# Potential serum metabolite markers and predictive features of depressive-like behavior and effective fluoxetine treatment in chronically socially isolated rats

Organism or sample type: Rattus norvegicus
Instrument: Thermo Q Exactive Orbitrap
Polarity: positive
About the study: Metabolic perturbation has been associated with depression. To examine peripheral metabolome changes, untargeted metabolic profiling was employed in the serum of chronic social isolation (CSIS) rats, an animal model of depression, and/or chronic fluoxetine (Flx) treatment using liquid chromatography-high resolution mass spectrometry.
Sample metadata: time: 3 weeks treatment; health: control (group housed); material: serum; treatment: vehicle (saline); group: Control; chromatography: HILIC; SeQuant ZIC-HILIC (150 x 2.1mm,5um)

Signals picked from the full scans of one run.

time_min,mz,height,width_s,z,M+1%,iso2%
28.19,84.0806,8.5e5,27,-,-,-
28.25,88.0391,6.1e5,14,-,-,-
28.25,130.0861,4.4e5,37,-,-,-
28.25,67.0417,2.5e5,54,1,6,-
28.25,83.0808,7.0e4,14,-,-,-
28.25,95.0563,2.3e4,64,-,-,-
28.36,84.0573,8.4e5,98,-,-,-
28.36,83.0401,7.9e4,24,-,-,-
28.36,81.0475,5.4e4,20,-,-,-
28.36,131.5334,3.4e4,105,-,-,-
28.42,60.0446,1.3e6,61,-,-,-
28.42,84.0806,9.5e5,41,-,-,-
28.42,61.0398,9.3e5,61,-,-,-
28.42,88.0391,5.9e5,20,-,-,-
28.42,102.0912,2.5e5,280,1,7,-
28.42,111.0201,3.7e4,30,-,-,-
28.42,199.9750,3.3e4,105,-,-,-
28.42,268.1748,2.0e4,44,-,-,-
28.42,143.1177,1.9e4,47,-,-,-
28.48,84.0573,7.7e5,20,1,6,-
28.48,83.0522,1.5e5,51,-,-,-
28.48,110.5215,3.1e4,78,-,-,-
28.48,133.0630,2.4e4,17,-,-,-
28.48,109.5214,2.3e4,129,-,-,-
28.53,102.0660,2.0e5,112,-,-,-
28.53,371.3705,5.2e4,85,-,-,-
28.53,391.3388,3.4e4,37,-,-,-
28.53,195.0874,2.1e4,54,-,-,-
28.59,61.0398,8.3e5,13,-,-,-
28.59,106.0524,5.5e4,34,-,-,-
28.59,105.0445,2.6e4,81,-,-,-
28.59,230.9147,2.5e4,127,-,-,-
28.64,100.0789,3.6e4,51,-,-,-
28.64,191.9618,2.0e4,65,-,-,-
28.70,118.0861,8.5e5,37,-,-,-
28.70,88.0391,6.5e5,10,-,-,-
28.70,213.9825,1.3e5,136,-,-,-
28.70,83.0677,1.2e5,44,-,-,-
28.70,215.9795,3.7e4,109,-,-,-
28.70,130.5332,3.3e4,99,-,-,-
28.76,110.0199,3.7e5,109,-,-,-
28.76,83.0690,1.7e5,37,-,-,-
28.76,83.0802,9.6e4,17,-,-,-
28.76,81.0474,5.6e4,24,-,-,-
28.76,83.0483,5.5e4,20,-,-,-
28.76,83.0390,5.4e4,24,-,-,-
28.76,83.0470,4.6e4,27,-,-,-
28.76,810.5968,3.0e4,140,-,-,-
28.76,241.0013,2.7e4,106,-,-,-
28.76,68.0495,2.6e4,64,-,-,-
28.76,232.1116,2.3e4,31,-,-,-
28.81,60.0446,1.4e6,27,-,-,-
28.81,342.3359,3.7e5,92,1,26,-
28.81,101.0789,3.0e5,179,-,-,-
28.81,370.3672,2.5e5,81,-,-,-
28.81,366.3359,2.2e5,81,1,25,-
28.81,83.0524,1.4e5,37,-,-,-
28.81,390.3359,1.2e5,41,-,-,-
28.81,368.3516,1.1e5,41,-,-,-
28.81,758.5667,4.9e4,98,-,-,-
28.81,356.3515,3.1e4,119,-,-,-
28.81,174.9531,2.7e4,112,-,-,-
28.81,283.2624,2.0e4,31,-,-,-
28.81,83.0827,1.9e4,37,-,-,-
28.87,88.0391,6.5e5,20,-,-,-
28.87,110.5216,3.9e4,31,-,-,-
28.87,340.3201,3.0e4,24,-,-,-
28.87,786.5971,2.7e4,74,-,-,-
28.87,111.0915,2.5e4,27,-,-,-
28.87,83.0856,2.3e4,115,-,-,-
28.93,61.0398,9.8e5,27,-,-,-
28.93,74.0964,6.5e5,73,-,-,-
28.93,109.0222,2.4e4,115,-,-,-
28.98,100.0721,4.9e4,65,-,-,-
28.98,106.0523,4.5e4,17,-,-,-
28.98,759.5696,2.7e4,44,-,-,-
28.98,205.0168,2.0e4,71,-,-,-
29.04,83.0578,1.1e6,51,-,-,-
29.04,84.0573,9.8e5,68,-,-,-
29.04,101.0708,2.1e5,106,-,-,-
29.04,172.9560,8.2e4,147,-,-,-
29.04,119.0602,1.9e4,55,-,-,-
29.10,184.9328,2.8e4,103,-,-,-
29.10,62.0432,2.1e4,95,-,-,-
29.15,82.0480,2.5e5,38,-,-,-
29.15,145.0493,2.2e4,119,-,-,-
29.21,118.0861,8.5e5,31,-,-,-
29.21,88.0392,6.0e5,17,-,-,-
29.21,87.0997,2.9e4,95,-,-,-
29.27,83.0404,6.3e4,41,-,-,-
29.33,60.0446,1.2e6,38,1,5,-
29.33,94.0651,3.5e4,69,-,-,-
29.38,84.0806,6.5e5,31,-,-,-
29.38,83.0689,1.2e5,31,-,-,-
29.55,83.0708,6.3e4,14,-,-,-
29.55,83.1101,2.0e4,35,-,-,-
29.67,84.0572,6.3e5,17,-,-,-
29.67,61.0398,5.6e5,21,-,-,-
29.67,225.9592,2.5e4,146,-,-,-
29.73,90.0548,4.1e5,137,-,-,-
29.79,118.0861,6.6e5,64,-,-,-
29.79,88.0391,6.4e5,42,-,-,-
29.79,371.3704,5.7e4,21,-,-,-
29.85,104.1068,1.3e6,43,-,-,-
29.96,83.0806,4.0e4,96,-,-,-
30.02,88.0392,5.3e5,14,-,-,-
30.02,74.0965,3.3e5,14,-,-,-
30.02,106.0524,3.7e4,32,-,-,-
30.20,83.0665,6.6e4,39,-,-,-
30.26,61.0398,4.1e5,50,-,-,-
30.26,82.0480,2.8e5,25,-,-,-
30.26,84.0806,2.3e5,107,-,-,-
30.26,118.1225,1.1e5,77,-,-,-
30.26,83.0402,4.3e4,64,-,-,-
30.32,88.0392,7.2e5,25,-,-,-
30.32,130.0861,4.5e5,121,-,-,-
30.32,129.1384,2.4e4,57,-,-,-
30.44,72.0807,1.4e5,14,-,-,-
30.44,367.3394,7.3e4,21,-,-,-
30.44,369.3547,3.4e4,25,-,-,-
30.44,84.0610,2.1e4,39,-,-,-
30.50,133.0631,2.0e4,21,-,-,-
30.62,104.1068,9.2e5,28,-,-,-
30.62,132.1018,5.9e5,53,-,-,-
30.62,88.0392,5.9e5,18,-,-,-
30.62,82.0481,2.7e5,32,-,-,-
30.62,106.0524,4.2e4,60,-,-,-
30.67,83.0688,5.1e4,21,-,-,-
30.85,118.0861,5.9e5,14,-,-,-
30.91,83.0393,3.3e4,25,-,-,-
30.91,124.0887,2.2e4,71,-,-,-
30.91,340.3203,2.0e4,28,-,-,-
31.03,61.0398,3.4e5,28,-,-,-
31.03,133.0632,1.9e4,32,-,-,-
31.09,83.0578,3.3e5,50,-,-,-
31.15,60.0446,4.4e5,39,-,-,-
31.33,104.1068,1.4e6,21,-,-,-
31.33,118.0861,6.9e5,28,-,-,-
31.33,108.0680,3.8e5,21,-,-,-
31.33,83.0669,4.9e4,46,-,-,-
31.33,76.0393,3.0e4,46,-,-,-
31.33,133.0631,2.2e4,18,-,-,-
31.39,74.0963,4.5e5,18,-,-,-
31.39,60.0446,4.4e5,43,-,-,-
31.39,67.0417,1.4e5,68,-,-,-
31.39,83.0802,3.7e4,46,-,-,-
31.39,141.1020,2.1e4,60,-,-,-
31.44,72.0808,1.3e5,64,1,5,-
31.44,83.0698,6.7e4,29,-,-,-
31.44,83.0511,3.9e4,14,-,-,-
31.44,114.0549,2.2e4,29,-,-,-
31.62,88.0392,7.1e5,61,-,-,-
31.62,118.0861,6.3e5,43,-,-,-
31.62,74.0964,4.3e5,14,-,-,-
31.62,108.0680,3.4e5,46,-,-,-
31.62,100.0793,3.1e4,18,-,-,-
31.62,100.0721,2.9e4,32,-,-,-
31.62,133.0632,2.2e4,32,-,-,-
31.68,106.0524,3.3e4,39,-,-,-
31.80,84.0573,4.2e5,18,-,-,-
31.86,83.0517,7.4e4,18,-,-,-
31.92,83.0684,6.1e4,21,-,-,-
31.98,61.0398,3.1e5,32,-,-,-
32.04,76.0393,2.8e4,60,-,-,-
32.10,83.0653,5.6e4,25,-,-,-
32.16,84.0573,4.1e5,28,-,-,-
32.16,84.0806,2.0e5,60,-,-,-
32.16,83.0401,3.7e4,74,-,-,-
32.33,83.0677,4.4e4,53,-,-,-
32.33,106.0524,3.5e4,39,-,-,-
32.51,104.1068,8.8e5,14,-,-,-
32.51,118.0861,5.8e5,25,-,-,-
32.51,61.0398,3.2e5,39,-,-,-
32.51,367.3392,2.8e4,32,-,-,-
32.75,84.0573,4.1e5,25,-,-,-
32.81,118.0861,5.1e5,14,-,-,-
